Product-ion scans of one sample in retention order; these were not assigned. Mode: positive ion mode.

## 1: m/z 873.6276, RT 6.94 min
657.578 100
815.623 5
856.601 18
873.632 24

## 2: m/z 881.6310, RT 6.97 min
102.057 8
184.072 9
352.321 10
596.334 17
653.548 81
665.581 84
794.570 100
822.629 9
823.636 91
864.608 94

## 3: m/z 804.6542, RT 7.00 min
184.073 11
746.603 100
804.653 21

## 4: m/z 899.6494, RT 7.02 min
184.073 7
683.594 55
812.612 100
841.640 21
882.617 12

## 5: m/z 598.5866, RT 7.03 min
59.063 12
282.279 2
506.546 1
517.497 1
522.534 2
535.492 2
535.527 8
553.520 4
598.594 100

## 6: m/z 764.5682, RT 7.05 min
184.072 100
185.076 50
186.077 24
762.148 7

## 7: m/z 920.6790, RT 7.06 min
577.571 8
578.573 10
643.600 13
735.626 30
762.605 25
860.564 31
862.627 67
902.672 22
903.629 6
920.671 100

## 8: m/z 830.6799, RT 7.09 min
184.071 12
689.597 5
772.618 100

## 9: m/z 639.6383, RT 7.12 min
88.114 34
264.268 12
510.186 6
524.484 5
534.522 23
538.554 3
552.536 17
566.247 5
622.310 22
639.638 100

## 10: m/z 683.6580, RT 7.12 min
86.101 6
132.138 100
648.497 14
666.498 11
683.662 77

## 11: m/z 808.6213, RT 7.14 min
184.074 51
667.564 100
788.611 14

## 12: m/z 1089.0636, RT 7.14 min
534.522 24
537.407 42
537.533 97
552.520 24
574.504 20
788.609 100
789.604 73
789.626 29
790.607 52
1089.058 34

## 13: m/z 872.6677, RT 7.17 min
184.073 17
687.618 11
788.613 13
789.616 100
814.628 49

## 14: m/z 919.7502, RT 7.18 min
184.072 12
734.615 6
788.616 100
919.745 86

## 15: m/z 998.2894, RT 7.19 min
281.053 5
341.019 4
355.071 16
371.101 18
429.090 12
445.123 11
503.110 6
519.139 2
963.251 11
998.283 100

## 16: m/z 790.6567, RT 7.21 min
124.999 4
184.071 100
185.075 54
186.076 25
605.550 7
788.084 10

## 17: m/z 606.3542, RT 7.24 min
223.051 43
224.054 24
271.205 39
272.208 51
279.113 100
280.117 89
335.176 74
336.180 96
494.191 25
550.255 39

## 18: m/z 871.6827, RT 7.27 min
184.073 4
219.174 100
686.613 59
784.523 49
788.612 26
798.540 29
813.616 5
854.599 90

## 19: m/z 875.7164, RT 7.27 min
184.073 14
659.595 17
788.615 100
817.639 14
858.622 4

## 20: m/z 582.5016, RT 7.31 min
309.241 9
311.259 10
313.273 57
547.471 100
565.479 9

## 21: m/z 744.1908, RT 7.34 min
184.074 31
603.530 100
629.521 5
629.552 11
727.525 4

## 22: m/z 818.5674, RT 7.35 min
184.072 5
619.600 3
633.578 27
655.565 1
677.549 7
759.527 2
760.590 17
762.605 1
775.519 2
818.576 100

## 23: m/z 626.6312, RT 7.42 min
59.064 100
60.064 12
264.271 8
265.266 13
296.332 7
534.594 17
534.616 6
549.547 35
550.549 26
567.554 14

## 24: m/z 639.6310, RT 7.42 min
74.099 22
264.268 24
524.482 8
530.535 15
548.527 24
548.545 30
566.557 17
622.293 10
622.314 21
639.638 100

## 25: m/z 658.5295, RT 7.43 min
171.119 3
293.229 4
311.237 9
313.274 56
385.279 10
387.298 3
593.363 4
623.506 39
641.512 23
658.537 100

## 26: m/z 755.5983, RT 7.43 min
363.289 61
364.291 83
365.266 26
391.321 64
392.322 100
393.296 33
487.301 5
515.331 7
614.560 71
737.568 11

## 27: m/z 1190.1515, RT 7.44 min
588.520 4
597.433 4
623.473 10
624.599 100
748.623 5
794.582 5
796.610 5
1190.150 15

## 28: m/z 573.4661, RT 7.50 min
59.064 17
299.255 10
300.258 11
313.275 10
314.276 6
327.293 5
328.295 5
538.492 72
556.497 4
573.465 100

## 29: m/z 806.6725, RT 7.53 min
143.155 15
184.073 9
363.292 8
390.279 42
417.336 100
540.342 9
663.452 16
665.587 95
748.619 68
788.595 6

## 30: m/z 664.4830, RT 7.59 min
439.200 7
440.207 13
495.266 25
496.267 69
551.326 17
552.331 76
607.391 12
608.396 100

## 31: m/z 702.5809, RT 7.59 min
59.063 57
281.245 30
311.258 38
313.270 74
339.283 62
339.299 59
364.257 100
561.504 51
685.411 38
685.426 47

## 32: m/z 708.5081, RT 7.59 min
495.262 8
551.330 12
565.559 10
566.560 16
567.559 100
607.390 24
663.455 46
708.504 78

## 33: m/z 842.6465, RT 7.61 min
184.073 8
185.077 1
186.075 1
657.580 17
784.557 1
784.591 3
784.612 1
784.627 1
813.669 1
842.650 100

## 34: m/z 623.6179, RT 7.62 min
59.064 21
282.280 1
310.311 1
565.564 11
621.618 1
623.616 100

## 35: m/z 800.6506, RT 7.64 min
184.072 12
603.534 1
657.580 2
658.581 3
659.585 27
800.642 100

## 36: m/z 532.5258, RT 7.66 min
89.059 7
143.016 29
151.096 39
329.215 35
515.413 89
532.529 100

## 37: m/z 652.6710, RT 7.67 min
88.113 16
281.291 1
282.282 1
299.303 1
310.310 1
327.336 1
565.564 17
652.668 100

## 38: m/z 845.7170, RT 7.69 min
184.073 15
660.600 11
787.665 100

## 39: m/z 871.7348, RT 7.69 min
184.073 12
813.682 100
871.734 24

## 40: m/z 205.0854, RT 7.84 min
124.081 34
127.958 59
152.106 35
163.968 38
169.967 66
170.088 100
170.967 40
186.991 73
187.998 74
188.096 66

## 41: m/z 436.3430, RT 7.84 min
113.137 8
149.023 65
167.028 11
279.162 25
353.187 16
391.282 88
401.221 14
419.263 7
419.312 35
436.337 100

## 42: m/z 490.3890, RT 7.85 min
88.113 4
100.113 39
165.093 7
207.101 43
313.271 4
473.243 4
473.303 10
473.338 4
473.396 100
490.389 94

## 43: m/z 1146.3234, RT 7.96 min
281.051 3
341.018 3
355.070 12
371.100 13
429.089 11
445.120 11
503.108 4
519.135 2
1111.286 14
1146.324 100

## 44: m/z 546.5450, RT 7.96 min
151.096 38
153.090 12
165.091 40
195.100 11
207.101 13
221.153 64
251.163 30
263.164 98
473.407 8
546.544 100

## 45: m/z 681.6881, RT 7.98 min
59.064 6
88.114 20
495.263 4
496.264 7
551.331 5
552.333 15
576.574 15
608.390 31
664.455 100

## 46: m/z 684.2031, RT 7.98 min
207.032 2
221.084 5
266.997 2
281.050 3
295.104 1
341.017 16
355.069 12
400.986 2
429.087 26
684.200 100

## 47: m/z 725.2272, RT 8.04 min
59.064 22
413.283 2
627.533 22
643.526 54
643.576 42
725.219 100

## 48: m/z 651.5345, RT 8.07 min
59.062 1
264.264 3
265.270 3
283.281 1
615.668 1
616.537 1
633.633 17
651.528 100

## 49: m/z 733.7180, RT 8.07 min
88.113 22
313.274 11
314.277 8
342.308 5
420.325 6
421.327 7
592.572 9
628.600 21
646.613 11
733.713 100

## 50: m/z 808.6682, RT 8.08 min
363.290 5
389.305 100
392.292 6
417.336 10
420.324 51
446.337 5
512.311 7
667.603 44

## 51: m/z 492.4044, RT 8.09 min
102.129 84
149.023 16
307.108 14
363.176 33
419.227 24
419.348 21
475.297 55
475.320 17
475.412 17
492.410 100

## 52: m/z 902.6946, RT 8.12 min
184.072 14
815.698 29
844.675 44
902.698 100

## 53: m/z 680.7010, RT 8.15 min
88.114 17
309.323 1
310.309 1
327.334 2
495.269 2
551.329 2
593.594 16
607.390 4
663.451 12
680.698 100

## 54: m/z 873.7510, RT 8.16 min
184.072 13
815.697 100
873.741 39

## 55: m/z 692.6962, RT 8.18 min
59.063 44
309.324 7
310.309 10
327.339 8
577.516 59
593.594 100
616.605 14
629.604 9
634.614 4
647.614 5

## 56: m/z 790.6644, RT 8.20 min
184.072 11
605.546 30
732.558 5
790.660 100

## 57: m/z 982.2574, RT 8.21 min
281.052 3
297.084 1
341.019 3
355.070 11
371.100 15
429.089 7
445.120 10
503.102 1
519.141 2
982.255 100

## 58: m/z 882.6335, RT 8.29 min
184.072 6
185.074 1
741.603 3
741.637 1
795.474 1
796.703 1
822.553 4
824.644 2
839.590 11
882.629 100

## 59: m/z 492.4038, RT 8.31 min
102.129 100
251.047 11
307.103 6
363.173 17
391.275 7
419.229 15
475.298 20
492.398 64

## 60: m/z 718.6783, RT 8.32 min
59.064 4
184.074 6
351.337 2
577.518 13
603.532 39
642.609 4
683.607 25
701.515 5
701.599 3
718.673 100

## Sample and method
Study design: Glioblastoma stem-like cells (GSC 8-11) were transduced with lentiviral shRNA against ACADM (two hairpins) or a scrambled control to see how lipid levels change when ACADM is knocked down. Each sample was split into four replicates for lipidomics.
Sample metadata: run type: pooled QC
Study: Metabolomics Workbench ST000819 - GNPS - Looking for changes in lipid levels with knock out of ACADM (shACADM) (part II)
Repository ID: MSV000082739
